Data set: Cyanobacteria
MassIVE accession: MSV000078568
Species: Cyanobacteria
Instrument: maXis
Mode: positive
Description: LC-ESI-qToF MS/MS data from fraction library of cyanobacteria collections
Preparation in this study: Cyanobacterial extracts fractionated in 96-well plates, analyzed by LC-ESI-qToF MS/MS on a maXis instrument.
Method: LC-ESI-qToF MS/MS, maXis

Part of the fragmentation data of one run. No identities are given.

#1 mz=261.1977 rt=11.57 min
71.0506 | 42.1
127.9729 | 49.1
131.1071 | 52.7
131.9377 | 43.0
148.0289 | 39.5
189.9844 | 39.5
217.0318 | 44.7
221.1461 | 38.6
259.1899 | 43.9
259.2823 | 100.0

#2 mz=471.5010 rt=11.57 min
132.9866 | 57.2
138.9631 | 39.3
169.1971 | 40.1
226.9488 | 71.8
229.2044 | 47.0
252.8980 | 52.1
336.8415 | 44.4
337.9342 | 47.0
468.5460 | 57.2
469.3294 | 100.0

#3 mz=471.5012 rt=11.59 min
226.9476 | 45.1
265.9623 | 25.9
336.9301 | 36.3
364.4109 | 28.5
451.1998 | 25.4
468.5172 | 31.6
469.3274 | 100.0
469.3878 | 44.6
469.5073 | 48.2
469.7940 | 26.4

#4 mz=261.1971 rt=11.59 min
145.0350 | 45.8
180.9882 | 60.4
181.0230 | 48.9
183.0822 | 54.2
189.1024 | 42.7
231.2242 | 44.8
259.0323 | 56.2
259.1158 | 50.0
259.1604 | 54.2
259.2821 | 100.0

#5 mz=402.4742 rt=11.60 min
105.0672 | 10.5
132.0768 | 12.8
150.0916 | 100.0
151.0974 | 11.3
167.9004 | 11.8
182.9153 | 11.8
197.9736 | 11.8
319.1852 | 11.8
400.3128 | 11.0
400.3845 | 13.3

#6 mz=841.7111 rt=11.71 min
158.9621 | 30.5
226.9509 | 94.2
301.2191 | 14.2
430.9127 | 17.0
566.8925 | 19.7
583.2477 | 55.0
634.8776 | 21.2
702.8624 | 32.2
838.5626 | 14.5
839.4924 | 100.0

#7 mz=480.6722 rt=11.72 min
146.1201 | 100.0
197.1819 | 91.7
228.2353 | 96.6
228.2624 | 80.0
254.2850 | 90.0
256.2631 | 78.3
256.2959 | 76.7
256.8240 | 76.7
441.2983 | 76.7
464.5211 | 96.6

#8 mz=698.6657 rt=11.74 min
226.9498 | 91.8
362.9223 | 51.3
430.9136 | 100.0
498.9032 | 37.9
530.8408 | 14.9
566.8894 | 82.2
634.8846 | 25.5
696.0111 | 14.7
696.5187 | 19.3
697.0191 | 24.8

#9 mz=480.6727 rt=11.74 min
183.1789 | 20.1
254.2904 | 27.7
257.2864 | 21.7
268.2946 | 16.9
271.3210 | 18.1
436.4944 | 18.9
477.4287 | 42.2
478.2538 | 20.1
478.4322 | 100.0
478.9503 | 18.1

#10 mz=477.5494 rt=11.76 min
73.9064 | 79.6
111.1227 | 94.4
135.0033 | 100.0
243.9351 | 81.4
256.3000 | 85.2
260.2086 | 88.9
414.2659 | 90.7
474.4656 | 79.6
475.3162 | 77.8
477.5463 | 79.6

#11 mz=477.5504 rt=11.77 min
256.2981 | 39.8
268.9730 | 31.3
364.9273 | 32.4
411.1778 | 38.1
441.2983 | 35.8
474.3198 | 47.7
475.2922 | 40.3
475.3271 | 100.0
475.4081 | 50.6
475.7943 | 36.9

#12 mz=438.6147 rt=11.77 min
165.0148 | 44.8
175.0311 | 49.4
214.2475 | 63.2
234.8934 | 49.4
284.2929 | 90.8
301.1689 | 94.3
308.1657 | 46.0
369.1740 | 46.0
372.1743 | 100.0
393.2023 | 46.0

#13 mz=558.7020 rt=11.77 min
162.9357 | 36.8
162.9992 | 39.8
221.1164 | 35.3
226.9494 | 100.0
352.8931 | 54.1
478.4397 | 51.9
543.4023 | 43.6
555.3438 | 66.1
556.3311 | 36.1
556.5485 | 35.3

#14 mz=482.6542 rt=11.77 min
254.2842 | 12.5
279.0114 | 6.7
287.3148 | 6.7
347.8042 | 6.4
434.3065 | 6.3
453.5185 | 6.8
464.5136 | 8.9
469.9273 | 7.1
480.4381 | 6.4
480.5515 | 100.0

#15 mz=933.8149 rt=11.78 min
216.9408 | 4.7
226.9511 | 12.7
430.9174 | 5.1
477.4281 | 100.0
478.4317 | 36.1
479.4384 | 5.5
494.5693 | 7.9
931.5770 | 4.8
931.7291 | 5.3
931.8614 | 5.8

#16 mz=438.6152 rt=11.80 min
214.2476 | 71.6
226.9494 | 85.1
251.0719 | 71.6
284.2921 | 100.0
289.9005 | 54.0
304.8839 | 63.5
322.8566 | 56.7
354.9725 | 62.1
371.1629 | 98.7
423.1128 | 59.4

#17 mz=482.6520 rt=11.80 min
228.2337 | 6.4
228.2652 | 5.8
254.2826 | 12.6
359.2779 | 5.5
427.1292 | 5.6
441.2894 | 7.8
465.5204 | 5.9
468.4141 | 8.6
479.4321 | 7.4
480.5509 | 100.0

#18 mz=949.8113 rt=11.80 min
158.9641 | 10.3
226.9497 | 14.1
477.4277 | 13.6
494.5634 | 100.0
495.5682 | 45.3
503.2461 | 35.8
504.2422 | 11.8
707.3044 | 17.3
947.4883 | 10.4
947.6771 | 11.1

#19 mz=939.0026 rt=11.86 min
158.9640 | 15.9
226.9498 | 100.0
362.9216 | 19.0
430.9207 | 44.8
482.5432 | 15.4
483.5246 | 17.5
494.5620 | 21.6
566.8730 | 15.0
634.8727 | 14.0
934.5793 | 24.1

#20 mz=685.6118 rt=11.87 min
166.9475 | 28.1
173.1538 | 25.0
185.1202 | 25.0
226.9495 | 79.5
362.9296 | 25.9
430.9132 | 54.9
495.5695 | 29.9
503.8738 | 25.0
634.8836 | 26.8
683.4349 | 100.0

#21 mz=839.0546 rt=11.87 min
158.9632 | 26.0
226.9526 | 100.0
362.9277 | 25.7
430.9103 | 28.6
566.8862 | 33.1
583.2547 | 50.3
584.2593 | 21.4
634.8788 | 36.2
702.8632 | 30.2
770.8569 | 16.1

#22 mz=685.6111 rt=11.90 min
150.0836 | 21.4
242.9259 | 21.4
243.1740 | 23.8
270.1355 | 21.4
272.1997 | 31.9
362.9205 | 35.7
529.8090 | 22.9
566.8970 | 23.8
682.5671 | 22.4
683.4331 | 100.0

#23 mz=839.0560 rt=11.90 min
226.9520 | 100.0
227.9556 | 11.5
362.9223 | 20.1
430.9114 | 22.7
498.9046 | 13.0
566.8890 | 29.4
567.8934 | 14.8
583.2549 | 28.5
584.2538 | 10.8
702.8643 | 38.6

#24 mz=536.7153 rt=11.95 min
253.0684 | 46.1
256.2564 | 64.3
264.2650 | 68.7
282.3156 | 64.3
284.2921 | 100.0
284.3297 | 95.6
318.2113 | 47.8
492.5516 | 53.0
533.5486 | 71.3
534.3375 | 65.2

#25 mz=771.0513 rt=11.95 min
158.9636 | 29.5
226.9502 | 100.0
362.9246 | 25.1
430.9119 | 75.6
498.9022 | 53.0
550.1107 | 9.8
566.8854 | 28.1
634.8673 | 11.1
767.5214 | 10.8
769.4281 | 9.8

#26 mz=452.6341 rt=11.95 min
168.0135 | 52.4
190.9809 | 88.1
216.9209 | 58.3
226.9563 | 50.0
235.1707 | 52.4
260.0287 | 100.0
270.2796 | 48.8
326.3446 | 56.0
450.2484 | 57.1
450.3919 | 59.5

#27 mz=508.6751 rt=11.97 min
226.9511 | 26.7
256.2628 | 100.0
257.2683 | 48.9
284.2937 | 81.0
439.1511 | 29.9
465.0959 | 27.2
505.5162 | 33.0
506.3804 | 27.2
506.5287 | 45.7
506.5667 | 67.5

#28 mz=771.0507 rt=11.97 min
158.9618 | 24.0
226.9517 | 100.0
362.9247 | 22.5
363.9322 | 6.8
369.2084 | 7.6
430.9119 | 38.5
495.5699 | 9.2
498.8974 | 31.8
566.8909 | 23.8
634.8820 | 12.4

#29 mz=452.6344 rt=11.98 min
125.1323 | 85.3
158.9600 | 58.8
226.9535 | 61.8
259.0609 | 67.7
284.9187 | 100.0
300.3326 | 69.1
362.9308 | 72.1
386.1715 | 72.1
389.3570 | 69.1
413.2705 | 67.7

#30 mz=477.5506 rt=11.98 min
226.9535 | 40.6
256.2581 | 50.9
264.1198 | 37.7
311.1840 | 38.7
345.9402 | 36.8
409.1952 | 41.5
459.9053 | 36.8
475.1479 | 41.5
475.3271 | 100.0
475.4069 | 64.1
